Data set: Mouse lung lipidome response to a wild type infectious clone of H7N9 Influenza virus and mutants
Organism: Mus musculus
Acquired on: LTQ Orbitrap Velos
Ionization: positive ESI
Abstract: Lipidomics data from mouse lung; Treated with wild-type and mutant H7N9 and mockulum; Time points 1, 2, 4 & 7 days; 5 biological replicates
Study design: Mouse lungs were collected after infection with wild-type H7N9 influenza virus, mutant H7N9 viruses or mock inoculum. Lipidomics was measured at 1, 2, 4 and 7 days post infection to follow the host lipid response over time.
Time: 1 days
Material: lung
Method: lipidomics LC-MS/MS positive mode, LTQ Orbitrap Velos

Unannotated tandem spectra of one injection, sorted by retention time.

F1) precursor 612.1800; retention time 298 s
357.066	100
355.068	56
356.069	41
221.083	29
285.008	27
149.044	26
287.005	25
299.061	16
239.093	15
301.058	14
281.050	14
402.979	12
223.078	12
417.032	11
283.047	10
300.061	9
420.992	8
286.008	8
241.090	6
222.085	5
282.057	4
416.674	4
240.094	3
206.974	3

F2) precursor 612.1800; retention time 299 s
357.060	100
355.028	59
356.056	41
373.078	11
281.077	11
579.089	11
594.189	10
595.218	10
549.482	7
283.032	6
221.042	6
371.128	4
491.090	4
576.384	4
268.938	3

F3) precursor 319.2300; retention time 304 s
187.143	100
116.070	21
319.232	16

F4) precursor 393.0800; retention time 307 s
155.009	100
393.084	88
337.022	79
98.984	18
95.085	16
109.100	10
150.025	9
193.789	8
374.334	8
117.992	8
311.059	7
173.888	7
165.111	7
108.965	7
198.776	7

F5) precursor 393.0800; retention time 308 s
154.935	100
375.332	50
337.021	38
280.179	26
113.074	26
239.213	21
374.367	20
333.086	18
281.201	16
348.065	15
150.995	14
149.962	13
349.052	13
335.327	12
149.033	11
376.201	11
357.331	11
261.087	10
360.697	8
362.830	6
330.230	6
114.087	6
263.208	6
384.366	5
339.071	5
347.205	5
169.991	5
139.070	4

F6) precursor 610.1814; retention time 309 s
355.068	100
285.008	29
221.083	28
299.060	19
149.044	16
281.050	15
239.094	13
400.983	11
415.035	9
418.993	6
425.323	6
344.974	5
167.055	4
266.997	3

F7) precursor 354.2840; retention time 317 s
103.077	100
175.081	75
337.236	35
309.179	20
336.247	17
319.242	5
291.198	3

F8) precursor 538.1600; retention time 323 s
301.058	100
149.044	97
299.060	91
417.033	79
283.047	77
281.050	64
300.061	40
346.973	33
282.050	33
151.041	27
167.055	23
221.083	19
361.023	17
343.014	12
344.975	12
347.289	11
223.068	11
416.034	10
225.053	9
174.148	8
415.037	8
328.963	8
147.065	7
150.043	7
505.105	6
342.017	6
339.386	5
222.083	5

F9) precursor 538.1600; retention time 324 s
521.101	100
505.135	40
281.022	10
283.007	8
282.062	6

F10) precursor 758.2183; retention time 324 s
299.061	100
149.044	91
281.050	72
359.027	62
341.017	44
225.042	42
221.083	36
344.975	34
415.034	24
184.072	19
239.095	19
167.054	18
285.009	18
355.068	17
326.961	8
147.064	6
109.094	6
151.186	6
729.283	5
305.061	5
291.027	5
411.730	5
260.074	5

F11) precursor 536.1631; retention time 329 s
299.061	100
281.050	76
149.044	54
415.035	44
344.975	22
359.027	16
167.055	12
221.083	11
223.062	10
341.016	10
239.094	6
326.965	5
225.042	4
147.065	4

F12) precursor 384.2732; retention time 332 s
163.054	100
339.202	51
337.267	38
85.120	31
205.144	30
325.160	27
102.999	25
181.070	24
187.092	21
366.203	19
307.131	18
121.108	16
144.999	16
175.118	15
223.205	13
321.269	13
367.129	12
324.144	7
213.008	7
173.119	7
135.127	7
348.266	6
237.049	6
251.148	5
161.119	5
342.297	5
144.116	5
350.324	4

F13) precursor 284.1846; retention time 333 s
239.135	100
266.161	38
267.116	23
256.284	13
226.128	9
248.226	8
239.872	6
231.267	6
252.106	6
225.088	5
166.146	5
223.011	4
241.055	3
221.067	3

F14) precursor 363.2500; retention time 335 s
247.059	100
99.024	43
345.091	35
148.982	25
265.070	21
346.176	6
318.148	5
331.221	4
327.088	4
281.032	4
303.198	4
300.076	3

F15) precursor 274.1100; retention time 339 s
203.031	100
201.016	8
214.083	7

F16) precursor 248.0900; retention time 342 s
248.089	100
205.027	45
203.011	13
160.017	7
188.048	5
169.026	5
171.042	5
204.035	4
206.079	3
202.020	2
160.037	2
140.995	2
143.010	2
204.099	2
145.026	2
203.031	1
161.001	1

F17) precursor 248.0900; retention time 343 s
205.039	100
204.134	37
203.109	11
230.162	8
220.230	6
231.098	5
206.107	5

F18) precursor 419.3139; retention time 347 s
275.131	100
127.054	71
293.146	39
401.293	19
265.228	10
148.950	7
374.366	7
402.068	5
373.452	4
359.065	4
356.108	3
375.362	3

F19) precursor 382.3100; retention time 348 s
103.052	100
175.032	64
364.241	64
337.193	48
365.313	42
347.244	17
319.272	13
322.231	13
323.041	12
336.186	12
269.257	9
218.155	7
211.102	7
309.028	6
339.029	6
324.111	6
346.201	6
338.005	6
294.356	5
175.947	5
248.201	5
320.167	5
310.104	5
249.130	5
354.352	4
301.300	4
282.113	4
343.252	4

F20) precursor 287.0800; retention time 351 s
177.073	100
269.175	29
227.060	22
270.233	21
217.179	12
205.058	11
228.949	10
245.821	10
242.093	9
255.215	7
214.223	6
175.047	5
231.064	5
159.113	5
225.011	4
187.212	4
168.941	4
158.108	4
259.163	4
268.215	4
189.107	3
244.202	3
240.163	3

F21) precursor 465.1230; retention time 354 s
409.016	100
448.113	88
447.318	68
420.305	58
255.187	42
446.413	37
433.393	34
405.060	20
407.121	19
419.215	17
387.288	17
401.342	16
409.722	13
293.194	12
359.122	11
270.989	11
429.275	11
377.162	10
349.126	10
384.221	9
343.964	9
341.391	9
154.193	8
350.370	8
355.336	8
250.086	7
383.242	7
436.395	7

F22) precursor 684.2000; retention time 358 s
359.027	100
341.017	64
355.068	55
221.083	36
429.087	30
149.044	28
225.042	28
285.008	19
239.094	16
299.061	15
281.050	15
400.983	9
418.994	8
475.004	6
223.063	4
167.054	4
266.997	3

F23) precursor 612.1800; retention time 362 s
357.065	100
355.068	57
356.069	36
285.008	31
221.084	31
287.005	30
149.044	20
299.060	18
239.094	18
286.008	18
402.980	17
301.057	15
281.050	15
223.080	14
222.084	10
420.990	10
417.034	9
241.090	8
346.972	8
283.045	8
167.054	7
266.997	7
282.053	6
150.042	5
436.504	5
300.062	5
240.094	5
225.043	5

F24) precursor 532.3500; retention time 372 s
487.307	100
431.220	23
514.458	13
515.453	8
469.305	8
496.517	3

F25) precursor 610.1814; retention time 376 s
355.068	100
285.008	28
221.083	26
299.060	21
149.044	17
281.050	15
239.094	13
400.983	11
415.035	9
418.993	6
425.325	5
344.975	5
167.055	4
266.998	3

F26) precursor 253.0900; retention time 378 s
235.150	100
195.040	40
211.073	31
217.260	19
207.227	15
197.189	11
175.075	9
179.218	8
193.161	8
176.971	6
147.029	6
169.145	5
236.092	4
218.178	4
125.107	4
225.095	3

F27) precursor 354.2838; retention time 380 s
103.073	100
175.086	71
337.254	39
336.264	13
309.307	10
291.289	4

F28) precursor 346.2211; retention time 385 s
301.079	100
113.008	92
283.172	18
328.258	18
329.152	13
287.005	4
288.072	4
286.005	4
265.076	3
216.149	3

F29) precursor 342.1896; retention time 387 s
297.195	100
283.221	46
324.314	39
325.327	23
279.137	13
282.234	12
300.251	7
181.230	7
296.121	7
300.932	7
298.003	6
267.153	6
163.183	5
85.084	5
266.000	5
261.130	4
285.152	4
284.176	4
224.226	3
104.088	3

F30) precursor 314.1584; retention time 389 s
297.160	100
225.043	76
269.145	37
296.338	35
254.208	11
206.072	8
251.246	6
239.160	5
272.267	5
255.176	4
91.124	3
282.180	3

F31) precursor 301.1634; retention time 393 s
240.231	100
299.108	16
283.205	10
283.078	5
251.033	4
191.046	3

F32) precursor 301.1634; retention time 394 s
240.256	100
283.084	71
255.166	18
256.063	16
241.145	14
284.143	12
259.983	10
245.106	9
257.204	7
231.114	7
242.070	6
250.997	5
259.159	5
228.106	5
265.322	4
271.012	4
201.228	4
207.200	4
165.148	4
203.114	3
189.022	3
163.184	3
173.103	3

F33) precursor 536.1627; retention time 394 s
299.060	100
281.050	70
149.044	50
415.035	42
344.975	22
359.027	15
167.055	13
221.083	11
223.062	10
341.016	10
239.094	6
326.965	5
225.041	4
184.072	4

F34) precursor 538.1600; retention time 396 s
149.044	100
301.058	86
299.060	82
283.047	63
281.050	61
346.973	38
300.061	35
151.041	25
282.050	22
417.033	22
167.055	21
344.974	19
361.023	16
221.084	15
150.043	13
345.975	10
223.075	9
343.016	8
239.094	8
328.964	7
225.042	6
184.071	6
227.038	5
113.059	4
419.854	4
341.016	4
222.086	4
147.065	4

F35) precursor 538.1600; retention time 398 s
521.122	100
505.066	48
283.004	16
281.019	11
520.293	10
282.025	8
493.322	5
521.754	3

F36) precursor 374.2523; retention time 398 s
255.228	100
145.049	94
294.976	76
266.122	69
312.228	66
218.114	64
297.196	64
171.033	59
97.059	58
260.034	53

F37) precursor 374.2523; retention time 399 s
311.112	100
329.133	94
356.118	79
357.259	46
297.317	13
339.280	13
99.029	12
358.221	12
292.845	9
247.177	9
332.044	8
338.172	7
253.149	7
171.043	7
333.077	6
315.351	6
265.264	6
211.160	6
303.238	5
241.188	5
218.147	5
330.245	5
351.327	5
365.996	5
312.026	5
209.176	5
219.152	4
279.269	4

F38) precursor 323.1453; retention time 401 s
305.209	100
278.138	24
277.247	16
263.148	9
265.273	9
306.278	8
287.295	8
279.135	8
264.316	6
237.272	6
251.270	5
179.047	4
193.091	4
137.113	3
153.938	3
211.009	3

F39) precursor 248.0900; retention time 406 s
248.089	100
205.027	43
203.011	13
160.017	6
188.048	5
204.035	5
171.042	5
169.026	5
206.079	3
202.020	3
160.037	3
143.011	2
140.995	2
161.001	2
204.100	2
145.027	1
231.062	1
173.012	1
161.038	1

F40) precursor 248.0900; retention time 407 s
204.994	100
204.045	79
203.087	23
230.160	21
231.159	19
207.002	8
134.123	6
233.089	5
170.090	4
187.965	4

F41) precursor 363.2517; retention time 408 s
247.070	100
99.100	46
345.321	32
149.072	25
265.246	20
289.129	12
195.136	10
305.218	6
331.192	5
346.308	5
318.251	5
303.172	5
233.107	4
300.180	4
322.107	3

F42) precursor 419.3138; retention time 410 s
275.111	100
127.096	66
293.182	47
374.154	19
401.254	17
149.049	12
265.323	11
361.170	7
356.374	5
301.262	4
359.153	4
401.972	3
343.009	3
382.958	3

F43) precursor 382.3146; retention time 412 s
103.055	100
364.314	67
175.046	48
365.326	40
337.219	40
347.298	39
319.224	12
330.290	10
346.285	9
322.269	9
336.186	7
348.341	6
338.253	6
294.355	6
173.201	5
283.298	5
325.195	5
191.082	5
250.202	5
309.038	5
339.928	4
323.675	3

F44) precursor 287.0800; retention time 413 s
177.074	100
269.025	39
270.103	28
227.228	16
242.169	15
205.044	13
245.145	12
229.177	9
188.962	7
241.230	6
256.166	5
258.264	5
225.032	4
259.083	4
243.038	4
255.217	4
231.083	4
185.102	4
174.966	4
203.111	3
213.029	3

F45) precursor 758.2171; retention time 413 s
299.060	100
281.050	72
359.027	68
149.044	66
415.036	49
355.069	44
221.083	38
341.016	35
225.042	29
239.094	24
344.975	20
184.072	19
285.008	19
167.054	17
429.089	15
223.063	8
485.988	5
597.911	5
114.049	5
153.002	5
329.940	5
206.158	5
677.288	4
626.141	4
472.442	4
408.047	4

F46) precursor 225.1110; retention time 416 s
207.112	100
189.176	23
179.196	18
208.035	11
167.114	9
197.222	8
183.190	8
153.094	8
169.173	7
151.106	7
193.021	7
165.150	6
147.124	6
180.076	4
184.136	4
112.015	4
135.078	3

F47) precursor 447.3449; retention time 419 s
289.074	100
431.107	91
141.179	78
307.186	40
429.427	24
391.217	19
85.114	15
384.319	10
387.102	8
149.061	6
343.034	5
342.185	5
402.374	5
287.789	5
411.244	3

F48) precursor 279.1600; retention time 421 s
205.034	100
261.221	50
149.028	29
243.192	22
209.198	11
223.144	11
151.067	10
123.166	8
137.078	8
195.116	7
167.111	6
181.182	6
109.141	5
177.174	5
183.155	5
237.184	5
81.114	4
219.185	4
179.186	4
197.210	4
187.127	4
262.182	4
163.183	4

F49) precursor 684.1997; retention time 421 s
359.027	100
341.016	68
355.068	63
221.083	36
225.042	31
429.086	29
149.044	29
285.008	23
299.060	18
239.094	15
281.050	12
223.062	9
400.984	9
418.994	8
475.002	7
167.055	6
207.032	3
266.998	3

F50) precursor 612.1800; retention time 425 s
357.037	100
355.013	54
356.035	46
579.169	11
594.414	10
595.205	9
556.102	9
373.124	7
427.452	6
549.391	5
281.077	4
567.341	4
223.052	4
283.132	4
221.058	3
417.086	3
593.424	3
282.175	3

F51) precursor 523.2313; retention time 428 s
505.292	100
465.061	91
504.257	40
506.372	34
486.682	23
479.221	22
477.422	19
463.351	18
282.079	17
402.020	17
184.092	13
379.144	12
447.116	12
487.299	12
481.253	12
444.201	11
438.003	11
425.366	11
273.706	11
267.269	10
406.928	10
387.265	10
439.205	9
436.271	9
284.022	8
478.363	8
299.024	8
491.224	8
